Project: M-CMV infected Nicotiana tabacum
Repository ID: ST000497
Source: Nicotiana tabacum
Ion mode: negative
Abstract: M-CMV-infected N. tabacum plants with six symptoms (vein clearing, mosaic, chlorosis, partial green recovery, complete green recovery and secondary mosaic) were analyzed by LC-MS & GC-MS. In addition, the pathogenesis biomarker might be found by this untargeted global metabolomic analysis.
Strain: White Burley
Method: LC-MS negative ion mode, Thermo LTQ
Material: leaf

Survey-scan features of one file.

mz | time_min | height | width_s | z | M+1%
964.6 | 5.90 | 1.0e3 | 4 | - | -
970.6 | 5.91 | 4.2e3 | 5 | - | -
778.6 | 5.91 | 4.1e3 | 7 | - | -
555.9 | 5.91 | 3.1e3 | 1 | - | -
407.5 | 5.91 | 2.8e3 | 9 | - | -
639.7 | 5.91 | 1.9e3 | 8 | - | -
486.3 | 5.91 | 1.7e3 | 6 | - | -
984.3 | 5.91 | 1.4e3 | 2 | - | -
737.8 | 5.91 | 1.3e3 | 11 | - | -
439.6 | 5.91 | 1.3e3 | 7 | - | -
609.7 | 5.91 | 1.3e3 | 11 | - | -
633.1 | 5.91 | 1.1e3 | 8 | - | -
664.8 | 5.91 | 1.0e3 | 6 | - | -
986.8 | 5.91 | 1.0e3 | 3 | - | -
868.1 | 5.91 | 6.5e2 | 5 | - | -
419.6 | 5.91 | 2.4e3 | 6 | - | -
689.5 | 5.91 | 1.8e3 | 3 | - | -
866.7 | 5.91 | 1.6e3 | 3 | - | -
739.8 | 5.91 | 1.0e3 | 3 | - | -
410.4 | 5.91 | 1.0e3 | 6 | - | -
855.9 | 5.92 | 3.8e3 | 3 | - | -
473.5 | 5.92 | 3.5e3 | 28 | - | -
339.5 | 5.92 | 3.3e3 | 19 | - | -
537.6 | 5.92 | 2.6e3 | 7 | - | -
724.7 | 5.92 | 1.9e3 | 4 | - | -
605.7 | 5.92 | 1.4e3 | 3 | - | -
493.9 | 5.92 | 1.1e3 | 2 | - | -
118.1 | 5.92 | 9.2e2 | 5 | - | -
437.6 | 5.93 | 3.8e3 | 14 | - | -
555.5 | 5.93 | 2.6e3 | 3 | - | -
803.6 | 5.93 | 2.2e3 | 7 | - | -
395.8 | 5.93 | 2.1e3 | 5 | - | -
338.7 | 5.93 | 2.0e3 | 3 | - | -
823.1 | 5.93 | 1.9e3 | 3 | - | -
771.5 | 5.93 | 1.9e3 | 5 | - | -
640.8 | 5.93 | 1.6e3 | 6 | - | -
700.7 | 5.93 | 1.5e3 | 6 | - | -
839.7 | 5.93 | 1.4e3 | 11 | - | -
85.0 | 5.93 | 1.3e3 | 43 | - | -
933.5 | 5.93 | 1.2e3 | 3 | 1 | 80
946.7 | 5.93 | 1.0e3 | 3 | - | -
132.1 | 5.93 | 8.1e2 | 5 | - | -
215.2 | 5.93 | 7.2e2 | 2 | - | -
228.7 | 5.94 | 2.4e3 | 8 | - | -
317.5 | 5.94 | 2.2e3 | 3 | - | -
914.6 | 5.94 | 1.5e3 | 6 | - | -
688.6 | 5.94 | 1.5e3 | 4 | - | -
657.8 | 5.94 | 1.4e3 | 6 | - | -
889.2 | 5.94 | 1.3e3 | 6 | - | -
376.3 | 5.94 | 1.2e3 | 8 | - | -
851.8 | 5.94 | 1.2e3 | 5 | - | -
534.9 | 5.94 | 1.1e3 | 4 | - | -
521.7 | 5.94 | 7.7e2 | 3 | - | -
692.9 | 5.95 | 4.3e3 | 4 | - | -
808.8 | 5.95 | 1.9e3 | 6 | - | -
398.7 | 5.95 | 1.9e3 | 6 | - | -
656.9 | 5.95 | 1.1e3 | 4 | - | -
501.5 | 5.95 | 4.3e3 | 7 | - | -
943.6 | 5.95 | 3.6e3 | 8 | - | -
494.6 | 5.95 | 2.7e3 | 4 | - | -
877.7 | 5.95 | 2.3e3 | 13 | - | -
863.5 | 5.95 | 2.2e3 | 3 | - | -
754.5 | 5.95 | 2.2e3 | 3 | - | -
384.5 | 5.95 | 1.5e3 | 4 | - | -
584.5 | 5.95 | 5.2e2 | 4 | - | -
334.5 | 5.96 | 3.8e3 | 18 | - | -
613.5 | 5.96 | 3.6e3 | 5 | - | -
144.3 | 5.96 | 1.9e3 | 10 | - | -
563.7 | 5.96 | 1.5e3 | 6 | - | -
871.7 | 5.96 | 1.1e3 | 3 | - | -
340.5 | 5.96 | 8.3e2 | 3 | - | -
542.6 | 5.97 | 3.5e3 | 3 | 1 | 19
614.4 | 5.97 | 2.6e3 | 2 | - | -
632.4 | 5.97 | 2.4e3 | 1 | - | -
854.6 | 5.97 | 2.0e3 | 2 | - | -
853.7 | 5.97 | 1.8e3 | 5 | - | -
552.4 | 5.97 | 1.4e3 | 3 | - | -
209.2 | 5.97 | 1.0e3 | 4 | - | -
631.4 | 5.98 | 3.2e3 | 4 | - | -
929.0 | 5.98 | 1.5e3 | 5 | - | -
596.3 | 5.98 | 4.4e3 | 2 | - | -
807.5 | 5.98 | 4.0e3 | 4 | 1 | 53
479.8 | 5.98 | 3.1e3 | 4 | - | -
824.7 | 5.98 | 2.6e3 | 16 | - | -
750.5 | 5.98 | 2.4e3 | 3 | - | -
294.3 | 5.98 | 1.6e3 | 17 | - | -
553.6 | 5.98 | 1.6e3 | 2 | - | -
396.4 | 5.99 | 4.1e3 | 5 | - | -
358.4 | 5.99 | 2.5e3 | 8 | - | -
100.1 | 5.99 | 2.4e3 | 7 | - | -
232.3 | 5.99 | 2.0e3 | 5 | - | -
189.1 | 5.99 | 1.7e3 | 6 | - | -
498.6 | 5.99 | 1.3e3 | 5 | - | -
200.2 | 5.99 | 1.2e3 | 13 | - | -
837.8 | 5.99 | 1.2e3 | 4 | - | -
499.6 | 5.99 | 1.1e3 | 4 | - | -
707.9 | 5.99 | 8.1e2 | 3 | - | -
609.2 | 5.99 | 7.9e2 | 4 | - | -
431.5 | 6.00 | 3.6e3 | 3 | - | -
241.3 | 6.00 | 3.1e3 | 4 | - | -
636.8 | 6.00 | 3.0e3 | 5 | - | -
562.7 | 6.00 | 2.8e3 | 5 | - | -
314.9 | 6.00 | 2.4e3 | 4 | - | -
134.2 | 6.00 | 2.1e3 | 4 | - | -
667.8 | 6.00 | 2.1e3 | 3 | - | -
788.9 | 6.00 | 1.9e3 | 3 | - | -
88.0 | 6.00 | 1.7e3 | 6 | - | -
548.7 | 6.00 | 8.7e2 | 5 | - | -
463.5 | 6.00 | 8.4e2 | 6 | - | -
539.5 | 6.00 | 6.9e2 | 4 | - | -
423.5 | 6.01 | 5.1e3 | 8 | - | -
398.0 | 6.01 | 3.9e3 | 2 | - | -
371.5 | 6.01 | 3.0e3 | 3 | - | -
354.4 | 6.01 | 2.7e3 | 4 | - | -
838.5 | 6.01 | 1.9e3 | 12 | - | -
239.2 | 6.01 | 1.7e3 | 16 | - | -
474.8 | 6.01 | 1.6e3 | 4 | - | -
919.5 | 6.01 | 1.5e3 | 7 | - | -
114.1 | 6.01 | 1.3e3 | 7 | - | -
451.6 | 6.01 | 1.2e3 | 9 | - | -
610.6 | 6.01 | 1.2e3 | 2 | - | -
985.5 | 6.01 | 1.1e3 | 5 | - | -
878.5 | 6.01 | 1.0e3 | 4 | - | -
534.6 | 6.01 | 9.2e2 | 4 | - | -
756.6 | 6.01 | 9.0e2 | 3 | - | -
619.8 | 6.01 | 8.4e2 | 2 | - | -
726.8 | 6.01 | 8.3e2 | 2 | - | -
193.2 | 6.01 | 7.4e2 | 3 | - | -
929.4 | 6.01 | 2.2e3 | 7 | - | -
699.7 | 6.01 | 2.0e3 | 4 | - | -
382.6 | 6.01 | 1.9e3 | 3 | - | -
885.5 | 6.01 | 1.6e3 | 7 | - | -
387.1 | 6.01 | 1.3e3 | 5 | - | -
390.3 | 6.01 | 1.2e3 | 8 | - | -
905.6 | 6.01 | 9.9e2 | 6 | - | -
554.4 | 6.01 | 7.7e2 | 6 | - | -
799.7 | 6.01 | 7.0e2 | 3 | - | -
897.5 | 6.01 | 5.3e2 | 3 | - | -
381.5 | 6.02 | 2.8e3 | 5 | - | -
575.5 | 6.02 | 2.4e3 | 6 | - | -
400.4 | 6.02 | 2.3e3 | 3 | - | -
803.2 | 6.02 | 2.1e3 | 3 | - | -
411.5 | 6.02 | 1.8e3 | 4 | - | -
643.0 | 6.02 | 1.8e3 | 6 | - | -
724.7 | 6.02 | 1.5e3 | 4 | - | -
627.8 | 6.02 | 1.5e3 | 4 | - | -
432.5 | 6.02 | 9.1e2 | 5 | - | -
685.5 | 6.02 | 7.1e2 | 2 | - | -
953.5 | 6.03 | 3.7e3 | 10 | - | -
350.8 | 6.03 | 2.9e3 | 3 | - | -
637.7 | 6.03 | 2.8e3 | 16 | - | -
935.9 | 6.03 | 2.2e3 | 2 | - | -
328.5 | 6.03 | 2.0e3 | 4 | - | -
651.0 | 6.03 | 1.4e3 | 10 | - | -
687.7 | 6.03 | 1.4e3 | 4 | - | -
698.9 | 6.03 | 1.2e3 | 9 | - | -
231.2 | 6.03 | 1.0e3 | 5 | - | -
903.7 | 6.03 | 8.6e2 | 6 | - | -
881.3 | 6.03 | 7.8e2 | 6 | - | -
954.5 | 6.04 | 3.7e3 | 7 | - | -
670.7 | 6.04 | 2.0e3 | 8 | - | -
728.7 | 6.04 | 1.5e3 | 7 | - | -
931.5 | 6.04 | 1.4e3 | 4 | - | -
521.5 | 6.04 | 1.3e3 | 7 | - | -
787.9 | 6.04 | 1.2e3 | 8 | - | -
259.3 | 6.04 | 1.2e3 | 4 | - | -
651.9 | 6.04 | 1.1e3 | 9 | - | -
170.2 | 6.04 | 1.0e3 | 15 | - | -
494.6 | 6.04 | 6.7e2 | 3 | - | -
307.3 | 6.04 | 6.4e2 | 2 | - | -
912.6 | 6.04 | 4.8e3 | 8 | - | -
917.5 | 6.04 | 4.5e3 | 19 | - | -
914.4 | 6.04 | 4.3e3 | 5 | - | -
415.6 | 6.04 | 3.2e3 | 2 | - | -
943.3 | 6.04 | 3.1e3 | 3 | 1 | 58
641.7 | 6.04 | 2.4e3 | 11 | - | -
806.7 | 6.04 | 1.8e3 | 2 | - | -
438.6 | 6.04 | 1.8e3 | 20 | 1 | 45
727.7 | 6.04 | 1.8e3 | 7 | - | -
676.8 | 6.04 | 1.3e3 | 7 | - | -
529.7 | 6.04 | 1.0e3 | 9 | - | -
191.2 | 6.04 | 9.4e2 | 7 | - | -
886.5 | 6.04 | 8.6e2 | 6 | - | -
867.5 | 6.04 | 8.3e2 | 4 | - | -
421.5 | 6.04 | 8.1e2 | 8 | - | -
195.1 | 6.04 | 8.0e2 | 2 | - | -
969.6 | 6.05 | 3.7e3 | 5 | - | -
891.0 | 6.05 | 3.3e3 | 1 | - | -
462.6 | 6.05 | 2.6e3 | 3 | - | -
298.4 | 6.05 | 2.4e3 | 4 | - | -
453.5 | 6.05 | 1.8e3 | 3 | - | -
385.2 | 6.05 | 1.7e3 | 4 | - | -
655.8 | 6.05 | 1.7e3 | 5 | - | -
946.6 | 6.05 | 1.6e3 | 3 | 1 | 51
757.8 | 6.05 | 1.5e3 | 9 | - | -
975.1 | 6.05 | 1.4e3 | 3 | - | -
880.4 | 6.05 | 1.2e3 | 5 | - | -
686.6 | 6.05 | 1.2e3 | 4 | - | -
898.6 | 6.06 | 2.7e3 | 8 | - | -
857.5 | 6.06 | 1.7e3 | 8 | - | -
702.0 | 6.06 | 1.3e3 | 3 | - | -
305.3 | 6.06 | 1.2e3 | 6 | - | -
945.8 | 6.06 | 1.2e3 | 3 | - | -
271.3 | 6.06 | 1.1e3 | 15 | - | -
607.6 | 6.06 | 8.6e2 | 4 | - | -
809.8 | 6.06 | 8.2e2 | 3 | - | -
461.6 | 6.07 | 4.4e3 | 6 | - | -
904.5 | 6.07 | 1.9e3 | 4 | - | -
703.3 | 6.07 | 1.8e3 | 3 | - | -
452.6 | 6.07 | 1.7e3 | 2 | - | -
708.5 | 6.07 | 1.5e3 | 3 | - | -
900.7 | 6.07 | 1.5e3 | 4 | - | -
966.6 | 6.07 | 1.4e3 | 5 | - | -
962.1 | 6.07 | 1.3e3 | 3 | - | -
235.3 | 6.07 | 1.3e3 | 10 | - | -
980.8 | 6.07 | 1.2e3 | 4 | - | -
771.7 | 6.07 | 1.2e3 | 5 | - | -
675.6 | 6.07 | 1.0e3 | 3 | - | -
267.4 | 6.07 | 1.0e3 | 7 | - | -
984.7 | 6.07 | 9.3e2 | 4 | - | -
657.2 | 6.07 | 8.0e2 | 5 | - | -
967.5 | 6.07 | 3.5e3 | 6 | - | -
921.0 | 6.07 | 3.4e3 | 2 | - | -
973.3 | 6.07 | 3.0e3 | 4 | - | -
837.3 | 6.07 | 2.9e3 | 8 | - | -
424.6 | 6.07 | 2.2e3 | 6 | - | -
278.4 | 6.07 | 1.7e3 | 12 | - | -
577.5 | 6.07 | 1.5e3 | 11 | - | -
189.1 | 6.07 | 1.3e3 | 8 | - | -
295.4 | 6.07 | 1.2e3 | 18 | - | -
387.5 | 6.07 | 1.1e3 | 4 | - | -
610.8 | 6.07 | 1.1e3 | 6 | - | -
918.6 | 6.08 | 3.6e3 | 15 | 1 | 60
776.8 | 6.08 | 3.2e3 | 7 | - | -
407.4 | 6.08 | 2.1e3 | 4 | - | -
921.7 | 6.08 | 2.0e3 | 4 | - | -
425.6 | 6.08 | 1.8e3 | 9 | - | -
596.7 | 6.08 | 1.5e3 | 4 | - | -
858.3 | 6.08 | 1.3e3 | 4 | - | -
385.5 | 6.08 | 1.3e3 | 5 | - | -
689.2 | 6.08 | 1.3e3 | 4 | - | -
982.7 | 6.08 | 1.0e3 | 4 | - | -
879.0 | 6.08 | 1.0e3 | 2 | - | -
688.1 | 6.08 | 8.6e2 | 3 | - | -
992.9 | 6.08 | 7.8e2 | 5 | - | -
527.6 | 6.08 | 7.2e2 | 3 | - | -
455.5 | 6.08 | 6.9e2 | 2 | - | -
372.7 | 6.09 | 3.6e3 | 4 | - | -
352.6 | 6.09 | 3.6e3 | 3 | - | -
701.7 | 6.09 | 2.6e3 | 11 | - | -
439.7 | 6.09 | 1.9e3 | 2 | - | -
583.5 | 6.09 | 1.7e3 | 5 | - | -
703.8 | 6.09 | 1.5e3 | 4 | - | -
649.8 | 6.09 | 1.4e3 | 2 | - | -
232.2 | 6.09 | 1.3e3 | 4 | - | -
951.5 | 6.09 | 1.3e3 | 14 | - | -
897.4 | 6.09 | 1.3e3 | 5 | - | -
201.2 | 6.09 | 8.4e2 | 5 | - | -
399.2 | 6.09 | 8.0e2 | 4 | - | -
224.2 | 6.09 | 7.9e2 | 5 | - | -
856.6 | 6.09 | 7.3e2 | 4 | - | -
968.6 | 6.10 | 2.7e3 | 9 | - | -
934.9 | 6.10 | 2.4e3 | 8 | - | -
655.5 | 6.10 | 2.2e3 | 4 | - | -
920.6 | 6.10 | 2.0e3 | 3 | - | -
609.6 | 6.10 | 1.5e3 | 4 | - | -
625.1 | 6.10 | 1.5e3 | 4 | - | -
973.9 | 6.10 | 1.4e3 | 4 | - | -
506.7 | 6.10 | 1.4e3 | 11 | - | -
755.5 | 6.10 | 1.3e3 | 13 | - | -
837.9 | 6.10 | 1.3e3 | 7 | - | -
478.6 | 6.10 | 1.2e3 | 8 | - | -
950.7 | 6.10 | 1.2e3 | 14 | - | -
870.8 | 6.10 | 1.2e3 | 7 | 1 | 83
415.2 | 6.10 | 1.0e3 | 3 | - | -
902.7 | 6.10 | 9.2e2 | 5 | - | -
378.7 | 6.10 | 5.0e2 | 3 | - | -
780.6 | 6.10 | 3.0e3 | 13 | - | -
811.6 | 6.10 | 1.7e3 | 6 | - | -
443.4 | 6.10 | 1.7e3 | 9 | - | -
474.8 | 6.10 | 1.6e3 | 2 | - | -
769.6 | 6.10 | 1.4e3 | 13 | - | -
383.2 | 6.10 | 1.4e3 | 5 | - | -
384.4 | 6.10 | 1.3e3 | 2 | - | -
409.5 | 6.11 | 4.4e3 | 4 | 1 | 32
668.6 | 6.11 | 4.3e3 | 7 | - | -
943.6 | 6.11 | 2.7e3 | 10 | - | -
364.5 | 6.11 | 1.8e3 | 6 | - | -
282.5 | 6.11 | 1.7e3 | 4 | - | -
952.6 | 6.11 | 1.6e3 | 7 | - | -
505.5 | 6.11 | 1.5e3 | 9 | - | -
365.5 | 6.11 | 1.4e3 | 5 | - | -
220.2 | 6.11 | 8.8e2 | 4 | - | -
491.4 | 6.11 | 8.4e2 | 6 | - | -
859.7 | 6.12 | 2.4e3 | 12 | - | -
270.5 | 6.12 | 1.9e3 | 7 | - | -
899.8 | 6.12 | 1.9e3 | 4 | - | -
722.8 | 6.12 | 1.6e3 | 6 | - | -
523.6 | 6.12 | 1.4e3 | 18 | - | -
611.5 | 6.12 | 1.3e3 | 7 | - | -
629.2 | 6.12 | 1.2e3 | 4 | - | -
608.9 | 6.12 | 1.1e3 | 5 | - | -
553.5 | 6.12 | 9.9e2 | 6 | - | -
566.7 | 6.12 | 7.4e2 | 5 | - | -
367.4 | 6.13 | 3.3e3 | 4 | - | -
643.7 | 6.13 | 1.9e3 | 2 | - | -
188.2 | 6.13 | 1.5e3 | 19 | - | -
724.6 | 6.13 | 1.2e3 | 9 | - | -
568.8 | 6.13 | 6.4e2 | 3 | - | -
160.4 | 6.13 | 2.8e3 | 3 | - | -
823.6 | 6.13 | 1.8e3 | 5 | - | -
677.0 | 6.13 | 1.5e3 | 6 | - | -
690.6 | 6.13 | 1.5e3 | 3 | - | -
664.7 | 6.13 | 1.4e3 | 11 | - | -
878.6 | 6.13 | 1.3e3 | 5 | - | -
933.7 | 6.13 | 1.2e3 | 9 | - | -
676.0 | 6.13 | 1.1e3 | 4 | - | -
726.7 | 6.13 | 7.4e2 | 6 | - | -
860.7 | 6.14 | 4.6e3 | 6 | - | -
337.5 | 6.14 | 3.5e3 | 3 | - | -
400.7 | 6.14 | 3.2e3 | 2 | - | -
716.7 | 6.14 | 2.9e3 | 5 | - | -
740.8 | 6.14 | 1.9e3 | 3 | - | -
901.6 | 6.14 | 1.7e3 | 13 | - | -
214.3 | 6.14 | 1.3e3 | 6 | - | -
867.6 | 6.14 | 1.3e3 | 7 | - | -
118.1 | 6.14 | 1.0e3 | 10 | - | -
465.7 | 6.14 | 1.0e3 | 5 | - | -
435.5 | 6.14 | 7.7e2 | 5 | - | -
654.8 | 6.15 | 2.5e3 | 10 | - | -
942.2 | 6.15 | 2.4e3 | 4 | - | -
624.8 | 6.15 | 1.6e3 | 5 | 1 | 62
727.5 | 6.15 | 1.5e3 | 5 | - | -
479.6 | 6.15 | 9.3e2 | 9 | - | -
547.5 | 6.15 | 9.0e2 | 5 | - | -
829.8 | 6.16 | 2.1e3 | 6 | - | -
787.6 | 6.16 | 1.6e3 | 8 | - | -
945.8 | 6.16 | 1.5e3 | 5 | - | -
883.0 | 6.16 | 1.1e3 | 3 | - | -
493.7 | 6.16 | 1.1e3 | 3 | - | -
961.6 | 6.16 | 1.1e3 | 4 | - | -
387.0 | 6.16 | 1.0e3 | 4 | - | -
545.6 | 6.16 | 5.6e2 | 3 | - | -
845.7 | 6.16 | 5.0e3 | 10 | - | -
715.7 | 6.16 | 3.6e3 | 9 | - | -
666.9 | 6.16 | 3.1e3 | 7 | - | -
172.3 | 6.16 | 2.6e3 | 5 | - | -
848.7 | 6.16 | 2.3e3 | 6 | 1 | 73
904.8 | 6.16 | 1.4e3 | 5 | - | -
607.3 | 6.16 | 1.1e3 | 6 | - | -
854.5 | 6.16 | 7.8e2 | 5 | - | -
909.0 | 6.17 | 5.1e3 | 5 | - | -
711.6 | 6.17 | 2.5e3 | 7 | - | -
863.4 | 6.17 | 2.1e3 | 5 | - | -
945.3 | 6.17 | 2.0e3 | 10 | - | -
635.7 | 6.17 | 1.8e3 | 11 | - | -
692.7 | 6.17 | 1.7e3 | 7 | - | -
632.9 | 6.17 | 1.5e3 | 6 | - | -
393.0 | 6.17 | 1.5e3 | 6 | - | -
776.6 | 6.17 | 1.3e3 | 4 | - | -
197.2 | 6.17 | 1.1e3 | 16 | - | -
770.8 | 6.17 | 8.1e2 | 6 | - | -
807.8 | 6.18 | 2.4e3 | 6 | 1 | 68
90.0 | 6.18 | 2.3e3 | 27 | - | -
928.6 | 6.18 | 1.8e3 | 10 | - | -
401.5 | 6.18 | 1.8e3 | 6 | - | -
721.7 | 6.18 | 1.7e3 | 8 | - | -
857.6 | 6.18 | 1.7e3 | 4 | - | -
586.7 | 6.18 | 1.6e3 | 10 | - | -
947.4 | 6.18 | 1.4e3 | 3 | - | -
650.5 | 6.18 | 1.4e3 | 4 | - | -
740.5 | 6.18 | 1.1e3 | 7 | - | -
233.2 | 6.18 | 9.3e2 | 9 | - | -
195.2 | 6.18 | 6.0e2 | 5 | - | -
934.9 | 6.19 | 2.6e3 | 2 | - | -
806.6 | 6.19 | 2.4e3 | 8 | - | -
892.5 | 6.19 | 1.7e3 | 11 | 1 | 55
589.7 | 6.19 | 1.6e3 | 7 | - | -
856.8 | 6.19 | 1.5e3 | 3 | - | -
920.6 | 6.19 | 1.3e3 | 3 | - | -
427.3 | 6.19 | 1.1e3 | 4 | - | -
305.4 | 6.19 | 9.2e2 | 4 | - | -
324.3 | 6.19 | 8.7e2 | 3 | - | -
786.7 | 6.19 | 7.3e2 | 3 | - | -
799.5 | 6.20 | 2.4e3 | 3 | 1 | 66
699.5 | 6.20 | 1.5e3 | 5 | - | -
948.7 | 6.20 | 1.5e3 | 3 | - | -
394.9 | 6.20 | 1.4e3 | 6 | - | -
394.1 | 6.20 | 1.3e3 | 8 | - | -
977.9 | 6.20 | 8.1e2 | 5 | - | -
784.7 | 6.20 | 8.0e2 | 4 | - | -
803.7 | 6.20 | 2.7e3 | 6 | - | -
381.5 | 6.20 | 2.4e3 | 4 | - | -
903.7 | 6.20 | 1.6e3 | 4 | - | -
399.1 | 6.20 | 1.5e3 | 3 | - | -
908.6 | 6.20 | 1.4e3 | 6 | - | -
870.7 | 6.20 | 1.3e3 | 8 | - | -
849.5 | 6.20 | 1.2e3 | 4 | - | -
126.0 | 6.20 | 8.2e2 | 6 | - | -
752.8 | 6.21 | 4.1e3 | 5 | - | -
